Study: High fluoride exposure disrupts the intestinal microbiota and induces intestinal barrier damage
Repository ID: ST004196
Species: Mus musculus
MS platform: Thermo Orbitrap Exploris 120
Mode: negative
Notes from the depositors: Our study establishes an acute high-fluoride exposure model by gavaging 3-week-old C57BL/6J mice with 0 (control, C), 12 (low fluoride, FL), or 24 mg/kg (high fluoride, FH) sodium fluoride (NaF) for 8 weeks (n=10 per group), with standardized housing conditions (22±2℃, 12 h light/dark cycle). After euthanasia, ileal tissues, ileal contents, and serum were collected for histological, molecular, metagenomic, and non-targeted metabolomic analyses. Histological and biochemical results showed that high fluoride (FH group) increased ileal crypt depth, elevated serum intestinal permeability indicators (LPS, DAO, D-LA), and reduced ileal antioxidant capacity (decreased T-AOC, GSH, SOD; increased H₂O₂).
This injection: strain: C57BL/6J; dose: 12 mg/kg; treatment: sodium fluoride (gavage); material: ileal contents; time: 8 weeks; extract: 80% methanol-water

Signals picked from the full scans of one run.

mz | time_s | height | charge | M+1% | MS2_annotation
265.1472 | 409 | 1.9e7 | 1 | 12 | C12H26O4S [M-H]-
145.9232 | 409 | 1.6e7 | - | - |
117.9284 | 409 | 1.4e7 | 1 | 8 |
132.9231 | 409 | 1.2e7 | - | - |
353.3049 | 409 | 8.2e6 | 1 | 29 |
142.9286 | 409 | 7.3e6 | - | - |
114.9338 | 409 | 6.4e6 | - | - |
327.2896 | 409 | 5.2e6 | 1 | 22 | C20H39O3-
231.9311 | 409 | 4.2e6 | 1 | 11 |
118.9266 | 409 | 3.7e6 | - | - |
379.1568 | 409 | 2.0e8 | 1 | 29 |
369.3362 | 409 | 5.2e7 | 1 | 25 |
465.3033 | 409 | 2.5e7 | 1 | 30 |
98.9389 | 409 | 1.1e7 | - | - |
377.1626 | 409 | 1.1e7 | 1 | 20 |
600.5195 | 409 | 4.0e6 | 1 | 36 | C35H70NO6-
383.1882 | 410 | 2.7e7 | 1 | 27 |
144.9230 | 410 | 1.3e8 | - | - |
452.3158 | 410 | 1.1e7 | 1 | 32 |
552.2409 | 411 | 3.9e6 | 1 | 39 |
134.8943 | 412 | 3.2e7 | - | - |
469.2615 | 412 | 7.2e6 | 1 | 38 |
429.1938 | 412 | 2.0e7 | 1 | 31 |
128.0098 | 412 | 4.6e6 | 1 | 3 | C3H2N3O3-
412.2879 | 413 | 7.5e6 | 1 | 24 |
134.8943 | 413 | 3.8e7 | - | - |
512.2131 | 413 | 5.3e6 | 1 | 38 |
379.2326 | 415 | 3.8e8 | 1 | 28 |
333.2277 | 415 | 5.0e7 | 1 | 20 |
369.2041 | 415 | 3.7e7 | 1 | 22 |
433.1527 | 415 | 3.9e6 | 1 | 31 |
355.3205 | 419 | 2.3e7 | 1 | 25 | C22H43O3-
98.9389 | 421 | 5.3e6 | - | - |
144.9230 | 421 | 7.5e7 | - | - |
116.9282 | 421 | 2.6e7 | - | - |
136.8913 | 421 | 9.0e6 | - | - |
134.8943 | 421 | 2.8e7 | - | - |
405.1727 | 421 | 8.2e6 | 1 | 32 |
455.2458 | 421 | 3.9e6 | 1 | 34 |
379.3205 | 425 | 3.6e6 | - | - |
134.8943 | 428 | 1.6e7 | - | - |
381.3361 | 428 | 2.4e7 | 1 | 26 |
144.9230 | 430 | 4.3e7 | - | - |
428.3159 | 431 | 7.1e6 | 1 | 31 |
383.3521 | 433 | 9.6e6 | - | - | C24H47O3-
134.8943 | 434 | 1.4e7 | - | - |
431.1885 | 435 | 3.8e6 | 1 | 31 |
112.9853 | 435 | 3.8e6 | - | - | C2H2NaO4-
144.9230 | 436 | 5.1e7 | - | - |
134.8943 | 436 | 1.6e7 | - | - |
394.3315 | 436 | 4.5e6 | 1 | 27 | C24H44NO3-
134.8943 | 437 | 1.8e7 | - | - |
117.9284 | 438 | 6.1e6 | - | - |
134.8943 | 438 | 1.9e7 | - | - |
411.2197 | 438 | 4.1e6 | 1 | 30 |
144.9230 | 439 | 1.1e8 | 1 | 1 |
355.1569 | 439 | 7.3e7 | 1 | 25 |
116.9282 | 439 | 7.1e7 | - | - |
145.9232 | 439 | 1.2e7 | 1 | 9 |
117.9284 | 439 | 8.0e6 | - | - |
98.9389 | 439 | 8.0e6 | - | - |
635.4151 | 439 | 4.5e6 | 1 | 40 |
353.1627 | 439 | 4.1e6 | 1 | 18 |
114.9338 | 439 | 3.6e6 | - | - |
596.4803 | 439 | 3.3e6 | 1 | 42 |
606.5094 | 439 | 3.6e6 | - | - | C37H68NO5-
231.9311 | 439 | 4.3e6 | - | - |
583.2550 | 439 | 4.2e6 | 1 | 36 |
340.8584 | 444 | 2.3e7 | 1 | 5 |
192.9284 | 444 | 1.1e7 | 1 | 4 |
146.9230 | 444 | 7.7e6 | 1 | 2 |
490.7844 | 444 | 7.2e6 | 1 | 14 |
488.7889 | 444 | 6.2e6 | 1 | 11 |
344.8498 | 444 | 5.2e6 | 1 | 10 |
626.2235 | 444 | 4.1e6 | 1 | 30 |
338.8580 | 445 | 4.4e6 | 1 | 9 |
524.2981 | 446 | 3.8e7 | 1 | 26 | LPS 18:0, C24H48NO9P [M-H]-
173.9258 | 446 | 5.6e6 | - | - |
129.9361 | 446 | 3.5e6 | - | - |
624.2232 | 446 | 3.9e6 | 1 | 38 |
146.9383 | 447 | 4.2e6 | - | - |
115.9205 | 448 | 4.0e6 | - | - |
134.8943 | 448 | 3.7e6 | - | - |
290.8530 | 449 | 1.1e7 | 1 | 14 |
199.8506 | 449 | 3.6e6 | 1 | 19 |
116.9282 | 449 | 1.2e8 | 1 | 0 |
117.9284 | 449 | 1.3e7 | 1 | 8 |
216.8533 | 449 | 1.2e7 | - | - |
316.7778 | 449 | 1.0e7 | 1 | 27 |
114.9338 | 449 | 5.7e6 | - | - |
200.8584 | 449 | 5.5e6 | - | - |
190.9280 | 453 | 1.0e7 | 1 | 3 |
146.9383 | 453 | 4.8e6 | - | - |
336.8579 | 453 | 3.5e6 | - | - |
215.8681 | 465 | 1.0e7 | - | - |
225.8968 | 466 | 6.8e6 | - | - |
217.8651 | 466 | 6.2e6 | - | - |
235.9255 | 470 | 2.2e7 | - | - |
207.9307 | 470 | 9.2e6 | 1 | 3 |
352.8525 | 470 | 3.9e6 | - | - |
116.9283 | 472 | 4.4e6 | - | - |
205.8393 | 475 | 7.6e6 | - | - |
207.8363 | 475 | 7.3e6 | - | - |
